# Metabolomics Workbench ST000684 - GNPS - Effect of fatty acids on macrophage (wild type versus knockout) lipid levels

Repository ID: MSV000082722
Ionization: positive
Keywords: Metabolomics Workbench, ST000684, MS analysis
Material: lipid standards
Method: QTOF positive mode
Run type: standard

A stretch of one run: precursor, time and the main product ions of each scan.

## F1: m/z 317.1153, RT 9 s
- ++++ over 60%: 256.9631 317.1148
- ++ 5 to 25%: 59.0606 98.9754 154.9321 214.9506 257.9702 282.2523
- + up to 5%: 88.1115 170.8792 196.9389 234.0825 257.2616 258.2413 282.1347 282.2083 299.1747 300.2630

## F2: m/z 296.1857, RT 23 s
- ++++ over 60%: 149.0208
- ++ 5 to 25%: 205.0824 279.1546
- + up to 5%: 121.0262

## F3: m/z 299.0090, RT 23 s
- ++++ over 60%: 135.0017 299.0069
- +++ 25 to 60%: 217.0823
- ++ 5 to 25%: 186.9981 217.0047
- + up to 5%: 88.9778 104.9898 130.9377 150.0281 167.0532 179.0784 217.0540 217.1068 221.0546 239.0933 241.0985 243.0607

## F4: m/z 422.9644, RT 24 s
- ++++ over 60%: 422.9622
- +++ 25 to 60%: 186.9938
- ++ 5 to 25%: 104.9916 258.9535
- + up to 5%: 177.0511 259.1171 340.9547 340.9734 341.0494 341.1055 344.9950 351.1421 362.9791 363.0767 363.1754 363.2146 363.2330 405.1922

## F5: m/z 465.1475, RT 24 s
- ++++ over 60%: 301.1406
- +++ 25 to 60%: 465.1468
- ++ 5 to 25%: 186.9944
- + up to 5%: 104.9909 128.9541 217.0786 300.1887 383.2201 404.9599 405.0656

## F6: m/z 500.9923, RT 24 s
- ++++ over 60%: 268.9970 301.1400 500.9923
- +++ 25 to 60%: 186.9953 223.0902 254.9829 255.0705 396.9708 418.9847
- ++ 5 to 25%: 104.9898 128.9542 172.9744 173.0755 223.1452 335.1279 419.0754 433.0168 441.0957

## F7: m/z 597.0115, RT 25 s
- ++++ over 60%: 515.0090 597.0195
- +++ 25 to 60%: 186.9931 268.9910 269.0047 319.1124 433.0011
- ++ 5 to 25%: 104.9898 285.1351 299.0990 301.1371 313.1532 317.1118 318.1181 409.1538 515.2117 534.8944 534.9345

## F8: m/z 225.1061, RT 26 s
- ++++ over 60%: 225.1091
- +++ 25 to 60%: 208.1609
- ++ 5 to 25%: 73.0665 132.1104 133.0887 149.1012 150.0657 164.9979 183.1122 207.1006 207.1414
- + up to 5%: 74.0699 123.0773 135.0405 165.0654 165.0890 165.1280 208.1027

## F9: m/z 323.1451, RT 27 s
- ++++ over 60%: 262.9835
- +++ 25 to 60%: 147.0416 305.1274
- ++ 5 to 25%: 59.0611 104.9903 127.0866 164.9186 175.0738 193.0892 203.0637 203.0753 203.0889 231.1075 263.1028 263.1255 288.1848 305.1764 306.2647

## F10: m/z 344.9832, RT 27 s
- ++++ over 60%: 262.9846 285.1662 328.0822 344.9865
- +++ 25 to 60%: 181.0108 328.0973
- ++ 5 to 25%: 59.0636 88.1115 104.9907 152.0611 153.0565 155.0292 304.1579 327.0607 328.0112 328.1617 328.2056 328.2318

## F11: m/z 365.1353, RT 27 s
- ++++ over 60%: 365.1355
- ++ 5 to 25%: 88.1104 283.1229 320.2875
- + up to 5%: 59.0643 84.0826 89.1152 104.9907 132.9875 217.0274 262.8817 282.1405 283.1477 305.0999 305.1850 316.1769 320.9089 347.1616

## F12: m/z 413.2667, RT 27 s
- ++++ over 60%: 413.2672
- ++ 5 to 25%: 105.0699 301.1376
- + up to 5%: 59.0622 88.1132 101.1123 113.0445 123.0405 135.0019 280.9872 323.1771 326.1666 330.9982 360.1806 378.1576 395.1604 396.2731 396.2914

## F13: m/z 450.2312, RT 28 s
- ++++ over 60%: 433.2027
- +++ 25 to 60%: 450.2337
- ++ 5 to 25%: 155.0675 389.1861
- + up to 5%: 59.0625 88.1121 101.0631 111.0449 173.0811 217.1042 261.1375 389.1651 415.1732 433.2772

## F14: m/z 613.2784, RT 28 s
- ++++ over 60%: 335.1267
- +++ 25 to 60%: 409.1534
- ++ 5 to 25%: 227.1482 301.1394 346.8737
- + up to 5%: 164.9322 227.1317 301.1546

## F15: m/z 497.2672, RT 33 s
- ++++ over 60%: 111.0920 497.2673
- +++ 25 to 60%: 437.1930
- ++ 5 to 25%: 377.1183 377.1332 409.1587 480.4228
- + up to 5%: 83.0592 105.0691 109.0728 110.0590 111.0571 283.1783 284.1885 387.1918 436.9399 436.9679 437.2180

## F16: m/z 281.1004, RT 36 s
- ++++ over 60%: 150.0258 151.0285
- +++ 25 to 60%: 149.0234
- ++ 5 to 25%: 121.0290 206.0865 207.0915
- + up to 5%: 119.0468 123.0312 127.0822 160.9945 161.0289 165.1189 205.0876 221.0220 223.1332 263.1689 263.1917 281.1015

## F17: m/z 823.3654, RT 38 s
- ++++ over 60%: 437.1906
- +++ 25 to 60%: 409.1602 823.3674

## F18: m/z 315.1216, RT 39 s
- ++++ over 60%: 149.0596
- ++ 5 to 25%: 59.0626 88.1125 105.0346
- + up to 5%: 91.0541 92.0586 98.9744 150.0266 151.0323 187.1130 194.9646 255.2337 256.1301 269.1914 298.1419 298.2345 298.2739 315.1187

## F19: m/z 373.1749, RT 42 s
- ++++ over 60%: 59.0630 373.1766
- +++ 25 to 60%: 271.9409
- ++ 5 to 25%: 263.2340 312.9749 313.2236 356.1073 356.1229
- + up to 5%: 88.1117 189.1639 209.1878 228.9065 270.9869 310.8972 338.1924 338.3139 355.2351 356.2413

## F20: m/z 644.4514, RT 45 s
- ++++ over 60%: 230.2463
- +++ 25 to 60%: 459.2794
- ++ 5 to 25%: 133.0874
- + up to 5%: 89.0591 177.1104 301.1393 315.1269 353.2130 365.1407 366.1387 366.1555 371.2131 371.2417 415.2656 520.9146 627.4502 627.4832 642.3969

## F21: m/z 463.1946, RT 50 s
- ++++ over 60%: 463.1955
- +++ 25 to 60%: 59.0617
- ++ 5 to 25%: 88.1140 207.0392 298.9546 301.1379 314.2825 357.1873 358.8974 400.9427 402.8438 402.9076 403.1770 428.3044 430.0897 445.1415 445.3842 446.1241

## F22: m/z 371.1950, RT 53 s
- ++++ over 60%: 59.0625 371.1947
- ++ 5 to 25%: 129.0543 166.9536 268.9763
- + up to 5%: 101.0612 111.0487 147.0705 227.1247 259.1920 268.2771 285.1473 285.1783 294.2144 310.9367 310.9691 354.2169 354.3472

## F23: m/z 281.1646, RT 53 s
- ++++ over 60%: 150.0263 151.0282
- +++ 25 to 60%: 149.0220
- ++ 5 to 25%: 206.0863 207.0924 281.1632
- + up to 5%: 93.0306 100.9703 121.0313 122.0317 123.0307 158.9977 161.0024 205.0825 221.0242 221.1172 240.1359

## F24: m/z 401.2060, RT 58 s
- ++++ over 60%: 401.2080
- +++ 25 to 60%: 59.0621
- ++ 5 to 25%: 88.1127 296.9553 341.0914
- + up to 5%: 89.1157 214.9554 236.9390 258.9667 280.9253 281.1409 301.1617 340.9035 340.9798 383.3279 384.1644 384.3066 392.7659

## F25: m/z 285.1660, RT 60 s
- ++++ over 60%: 285.1655
- ++ 5 to 25%: 142.0830 155.0334 165.0025 181.0182 201.1246 229.1058 267.1940
- + up to 5%: 59.0658 100.0407 123.0770 181.0046 208.1710 225.0482 225.0618 225.1166 267.1572 268.1131

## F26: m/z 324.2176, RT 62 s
- ++++ over 60%: 324.2179
- +++ 25 to 60%: 149.0219 279.1562
- ++ 5 to 25%: 205.0823 279.0939 289.1612 289.2197
- + up to 5%: 97.0672 105.0381 195.0587 195.0672 263.9822 282.1860 289.1816 289.2608 307.1304 307.1908 307.2093

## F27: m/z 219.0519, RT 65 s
- ++++ over 60%: 98.9751
- +++ 25 to 60%: 159.0313
- ++ 5 to 25%: 158.9950 203.1417
- + up to 5%: 54.9867 99.0088 99.9785 133.0979 136.9216 161.1334 187.1185

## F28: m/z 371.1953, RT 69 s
- ++++ over 60%: 59.0627 371.1960
- ++ 5 to 25%: 129.0532 166.9520 268.9771
- + up to 5%: 88.1149 101.0582 111.0425 147.0643 220.9719 241.1728 266.9685 268.9938 353.2429 353.2654 354.2277 354.3382 354.3606

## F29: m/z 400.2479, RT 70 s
- ++++ over 60%: 88.1122
- +++ 25 to 60%: 400.2518
- ++ 5 to 25%: 271.1506 339.9675 383.2816
- + up to 5%: 102.1296 121.0633 165.0879 195.1431 214.9604 235.9317 298.9065 311.2845 311.3015 338.9710 341.0929 382.2960 383.2608

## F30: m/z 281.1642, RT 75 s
- ++++ over 60%: 149.0224 150.0255 151.0273
- +++ 25 to 60%: 281.1646
- ++ 5 to 25%: 206.0867 207.0897
- + up to 5%: 57.0728 84.0827 98.9748 121.0274 122.0324 123.0315 205.0856 221.0091 239.1542 265.0195

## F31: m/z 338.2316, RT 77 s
- ++++ over 60%: 59.0629
- ++ 5 to 25%: 60.0652 60.0813 88.1090 99.0437 149.0203 278.0844 280.1014
- + up to 5%: 101.1080 171.1383 202.0547 255.1461 279.0908 279.1610 303.1687 321.2083 321.2387 321.2523

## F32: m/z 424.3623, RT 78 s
- ++++ over 60%: 239.1486 424.3664
- +++ 25 to 60%: 407.3371
- ++ 5 to 25%: 89.0589 133.0848 407.2880
- + up to 5%: 57.0759 59.0592 88.1133 149.0222 151.0939 151.1053 177.1166 195.1218 266.1665 323.1223 364.0020 406.3588

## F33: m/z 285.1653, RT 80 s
- ++++ over 60%: 285.1675
- ++ 5 to 25%: 142.0837 155.0301 165.0023 181.0146 201.1226 229.1044
- + up to 5%: 59.0617 138.9639 159.0776 173.0379 184.0998 225.0483 243.1329 243.1711 249.1782 267.1736 268.1311

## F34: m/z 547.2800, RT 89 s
- ++++ over 60%: 547.2788
- ++ 5 to 25%: 59.0624 530.3793
- + up to 5%: 119.0874 133.0840 165.0850 184.0734 269.1310 269.2128 291.2336 292.2341 404.2365 484.8825

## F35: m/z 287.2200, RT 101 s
- ++++ over 60%: 203.1383 245.1475
- +++ 25 to 60%: 59.0618 270.2143 270.2782
- ++ 5 to 25%: 116.0686 128.9513 139.0052 142.0834 161.0922 227.1357 252.1995 269.1645 269.1919 270.1333 270.1693 270.2349 270.2485

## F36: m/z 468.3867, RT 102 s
- ++++ over 60%: 468.3895
- +++ 25 to 60%: 283.1745
- ++ 5 to 25%: 89.0609 133.0845 177.1098 451.3652
- + up to 5%: 195.1236 221.1364 239.1501 301.1433 406.0370 409.2571 415.3205 433.2935 433.3297 433.3494 449.9202 450.3955

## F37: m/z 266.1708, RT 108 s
- ++++ over 60%: 266.1729
- ++ 5 to 25%: 224.1766 231.1239 249.1229
- + up to 5%: 100.0771 115.0735 123.0436 149.0219 150.0249 165.0038 182.1003 183.1859 206.0751 207.1046 224.1428 231.1466 249.1781 249.2023

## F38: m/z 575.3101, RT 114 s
- ++++ over 60%: 575.3119
- +++ 25 to 60%: 279.1594 280.1628
- ++ 5 to 25%: 59.0624 149.0225 150.0246 205.0860 206.0895 533.3497
- + up to 5%: 296.1918 297.2008 297.2421 458.3008 473.2583 474.2629 517.3659 532.3369 532.3785

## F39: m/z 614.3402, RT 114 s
- ++++ over 60%: 532.3360 614.3376
- +++ 25 to 60%: 451.2152 473.2638
- ++ 5 to 25%: 335.1260 336.1271 554.3176
- + up to 5%: 104.1061 262.0768 301.1395 302.1540 415.2535 429.2376 511.2405 516.3797 552.2976 597.3984 597.4731

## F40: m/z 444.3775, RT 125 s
- ++++ over 60%: 444.3781
- +++ 25 to 60%: 59.0627
- ++ 5 to 25%: 185.1169 427.3784
- + up to 5%: 88.1131 102.1273 121.1014 132.1380 139.1127 217.9642 297.2431 301.1373 315.2563 324.2271 384.0000 399.2585 409.3366 427.3404

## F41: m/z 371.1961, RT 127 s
- ++++ over 60%: 59.0622 371.1965
- ++ 5 to 25%: 111.0427 129.0530 166.9486 250.9689 266.9997 268.9801 355.0659 355.0835 355.2280
- + up to 5%: 88.1149 89.0607 101.0611 268.9652 281.0414 288.8907 354.1811

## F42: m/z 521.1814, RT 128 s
- ++++ over 60%: 521.1835
- +++ 25 to 60%: 59.0624
- ++ 5 to 25%: 461.1740 504.3251
- + up to 5%: 59.0841 88.1162 301.1447 312.9081 338.9099 383.2933 398.8941 398.9209 416.9922 461.0255 461.2832 461.3029 504.2986 504.3656

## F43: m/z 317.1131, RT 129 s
- ++++ over 60%: 317.1140
- +++ 25 to 60%: 256.9640
- ++ 5 to 25%: 282.2531 298.9572
- + up to 5%: 59.0617 88.1124 98.9741 102.0911 128.9552 196.9204 196.9734 210.9923 214.9506 216.1220 257.2590 299.2283 299.2583 300.2774

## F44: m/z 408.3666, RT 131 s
- ++++ over 60%: 149.0229 195.1211 391.2840 391.3438 408.3699
- +++ 25 to 60%: 221.1750 250.1774
- ++ 5 to 25%: 81.0202 89.0621 130.1584 133.0852 167.0340 177.1093 206.1526 251.0466 266.1672 279.1494 279.1630

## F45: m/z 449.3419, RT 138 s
- ++++ over 60%: 449.3387
- +++ 25 to 60%: 59.0628
- + up to 5%: 88.1119 171.1502 284.9486 300.9380 301.1345 326.9632 366.2111 367.2433 388.9500 389.2563 389.3412 414.2928 414.3154 432.2716 432.3051 438.2698

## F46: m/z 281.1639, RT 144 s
- ++++ over 60%: 150.0256 151.0271
- +++ 25 to 60%: 149.0220
- ++ 5 to 25%: 122.0311 205.0849 206.0858 207.0924 281.1638
- + up to 5%: 57.0721 93.0321 98.9730 121.0300 123.0325 160.9990 239.1560

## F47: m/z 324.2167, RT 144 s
- ++++ over 60%: 324.2180
- +++ 25 to 60%: 149.0217 205.0834 279.1545
- + up to 5%: 88.1102 113.0617 139.0162 141.0949 223.1116 264.1446 265.1392 279.0935 279.1837 282.1782 289.1654 289.2110 306.2768 307.2607

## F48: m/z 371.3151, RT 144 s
- ++++ over 60%: 59.0626
- +++ 25 to 60%: 371.3132
- ++ 5 to 25%: 102.1280 129.0536 166.9489 268.9722 353.3081
- + up to 5%: 88.1105 101.0192 101.0610 111.0405 241.1809 259.1881 285.1701 310.9382 335.2640 354.3499 355.1086

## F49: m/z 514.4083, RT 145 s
- ++++ over 60%: 514.4100
- +++ 25 to 60%: 497.3831
- ++ 5 to 25%: 113.0600 125.0217 171.0275 227.0900 247.1336 435.3790 441.3267 479.3757
- + up to 5%: 181.0804 191.0632 199.0969 245.0988 291.1556 423.3099 451.3712 497.4079

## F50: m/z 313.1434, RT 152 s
- ++++ over 60%: 91.0546 149.0224
- +++ 25 to 60%: 205.0867 313.1450
- + up to 5%: 59.0619 65.0434 121.0278 150.0333 212.1310 239.0702 296.1973

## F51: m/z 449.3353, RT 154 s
- ++++ over 60%: 449.3358
- +++ 25 to 60%: 59.0622
- + up to 5%: 88.1129 149.0187 171.1478 301.1414 325.2162 366.2113 366.2241 386.9583 388.9458 389.0005 389.1602 389.2375 389.3440 391.2416 414.2640 431.2715

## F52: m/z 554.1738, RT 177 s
- ++++ over 60%: 355.0695 371.1008
- +++ 25 to 60%: 554.1768
- ++ 5 to 25%: 207.0304 223.0625 266.9986 281.0508 297.0828 537.1490
- + up to 5%: 73.0479 315.0931 341.0187 429.0866 445.1208 503.1090 519.1393

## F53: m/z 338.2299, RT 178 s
- ++++ over 60%: 59.0626
- ++ 5 to 25%: 60.0649 60.0825 149.0240
- + up to 5%: 88.1182 95.0812 100.1144 102.1264 205.0792 236.1294 255.1566 278.1853 279.1593 321.0861 321.1773 321.1965 321.2728 321.3067

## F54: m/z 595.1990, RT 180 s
- ++++ over 60%: 595.2036
- ++ 5 to 25%: 59.0626 317.1131
- + up to 5%: 256.9594 301.1316 317.2026 414.9543 472.8659 473.3202 474.8322 488.0479 491.3149 532.2521 532.9296 533.2180 535.2122 535.3157 535.3424

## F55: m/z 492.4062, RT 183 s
- ++++ over 60%: 363.1708 475.3002
- +++ 25 to 60%: 102.1269 419.2343
- ++ 5 to 25%: 251.0458 307.1090 411.0941
- + up to 5%: 88.1117 301.1432 306.1296 362.1835 369.0135 397.0873 418.2438 457.1714 457.2877 474.3453 475.1837

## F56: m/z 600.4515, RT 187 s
- ++++ over 60%: 600.4599
- ++ 5 to 25%: 327.1794 415.2516 425.3248 453.3555
- + up to 5%: 89.0603 133.0848 177.1110 221.1383 322.3090 341.1948 355.2176 371.2351 383.2416 411.3135 540.2158 583.4091 583.4338

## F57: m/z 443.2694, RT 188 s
- ++++ over 60%: 309.2086 443.2666
- ++ 5 to 25%: 383.2461
- + up to 5%: 323.2193 365.2331

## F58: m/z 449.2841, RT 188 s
- ++++ over 60%: 367.2817
- +++ 25 to 60%: 59.0622 449.2858
- ++ 5 to 25%: 104.9911 315.2271 389.2629
- + up to 5%: 171.1505 375.2279 432.3246

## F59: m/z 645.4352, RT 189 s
- ++++ over 60%: 301.1403
- +++ 25 to 60%: 645.4340
- ++ 5 to 25%: 367.2816

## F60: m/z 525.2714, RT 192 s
- ++++ over 60%: 465.2509
- +++ 25 to 60%: 525.2715
- ++ 5 to 25%: 213.0042 367.2817 391.2116
- + up to 5%: 180.9735 301.1426 307.1691 405.2196 463.7693

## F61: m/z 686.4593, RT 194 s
- ++++ over 60%: 391.2838
- +++ 25 to 60%: 149.0216 279.1581
- ++ 5 to 25%: 167.0328 205.0857 408.3062
- + up to 5%: 113.1318 221.1738 250.1767 261.1463 296.1825 301.1362 413.2605 541.2487 626.2283 651.4778 669.4490

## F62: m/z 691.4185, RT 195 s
- ++++ over 60%: 413.2654
- +++ 25 to 60%: 301.1399 691.4206

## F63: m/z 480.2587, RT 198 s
- ++++ over 60%: 480.2602
- +++ 25 to 60%: 88.1123 167.9937 463.3965
- ++ 5 to 25%: 89.1154 239.1441 439.3192 445.3555 462.2447
- + up to 5%: 149.0206 281.0486 297.0710 420.2690 427.2596 434.4316 445.1267 462.4083 462.4376

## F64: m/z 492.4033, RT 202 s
- ++++ over 60%: 102.1274 492.4012
- +++ 25 to 60%: 475.3009
- ++ 5 to 25%: 307.1098 363.1740 419.2363
- + up to 5%: 60.0825 101.1066 149.0199 251.0426 369.0114 391.2764 397.0699 411.1015 457.1623 475.1790

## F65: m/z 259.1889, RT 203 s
- ++++ over 60%: 158.0111
- +++ 25 to 60%: 98.9743
- ++ 5 to 25%: 59.0620 199.0428 224.1726
- + up to 5%: 97.9946 102.0937 128.9544 131.0812 139.0107 140.0727 200.1215 200.1355

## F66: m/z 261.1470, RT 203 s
- ++++ over 60%: 98.9732
- +++ 25 to 60%: 160.0361
- ++ 5 to 25%: 99.9764 107.0691 139.9932 140.0059 141.0043 158.9942 159.0317 159.9969 201.0541 201.0641 226.1751
- + up to 5%: 54.9862 54.9935 200.0201 208.1654 226.1953

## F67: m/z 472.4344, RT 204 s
- ++++ over 60%: 102.1275 413.2645 472.4305
- ++ 5 to 25%: 301.1326 414.2643 414.2840 437.3781 455.3760 455.3931
- + up to 5%: 59.0594 139.0756 332.8279 455.3389

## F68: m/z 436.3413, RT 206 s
- ++++ over 60%: 436.3417
- +++ 25 to 60%: 149.0220 391.2851
- ++ 5 to 25%: 167.0327 279.1578 377.1288 419.3714
- + up to 5%: 71.0866 113.1324 217.0493 261.0444 261.1510 353.1657 390.0413 395.1019 401.3372 418.3430 419.3122

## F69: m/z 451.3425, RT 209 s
- ++++ over 60%: 451.3436
- +++ 25 to 60%: 59.0621
- ++ 5 to 25%: 60.0653
- + up to 5%: 60.0827 61.0867 87.0430 88.1114 89.1184 149.0194 150.0284 173.0788 251.0412 368.1754 390.9448 391.0962 391.2226 392.2844 393.3022

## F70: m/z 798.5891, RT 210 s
- ++++ over 60%: 391.2829
- ++ 5 to 25%: 149.0220 167.0331 279.1596 798.5860
- + up to 5%: 113.1318 261.1480 408.3101 413.2685

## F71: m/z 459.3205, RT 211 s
- ++++ over 60%: 459.3268
- +++ 25 to 60%: 69.0461 301.1397
- ++ 5 to 25%: 88.1121 391.2878 399.3006
- + up to 5%: 59.0617 89.1159 149.0218 279.1602 316.1726 354.9578 381.2983 398.9865 399.3285 424.3234 442.3181 442.3485

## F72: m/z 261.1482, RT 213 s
- ++++ over 60%: 98.9745
- +++ 25 to 60%: 99.9801 141.0002 160.0349
- ++ 5 to 25%: 140.0004 142.0365 158.9915 159.0300 159.9895 159.9994 174.0604 200.0661 200.9671 201.0622 202.1137 205.1919 244.1297
- + up to 5%: 200.0218

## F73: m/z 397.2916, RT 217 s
- ++++ over 60%: 397.2933
- ++ 5 to 25%: 155.0312 173.0411 285.1676
- + up to 5%: 59.0616 88.1128 118.1240 119.0261 216.9515 226.9889 256.9648 279.1508 290.8820 323.2112 338.3505 379.2935 379.3553 380.1846

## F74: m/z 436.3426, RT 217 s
- ++++ over 60%: 436.3415
- +++ 25 to 60%: 149.0229 391.2841
- ++ 5 to 25%: 167.0337 261.0408 377.1245
- + up to 5%: 71.0870 88.1127 113.1299 217.0529 261.1566 264.9622 279.1591 395.0912 401.2522 419.3177 419.3466 419.3711
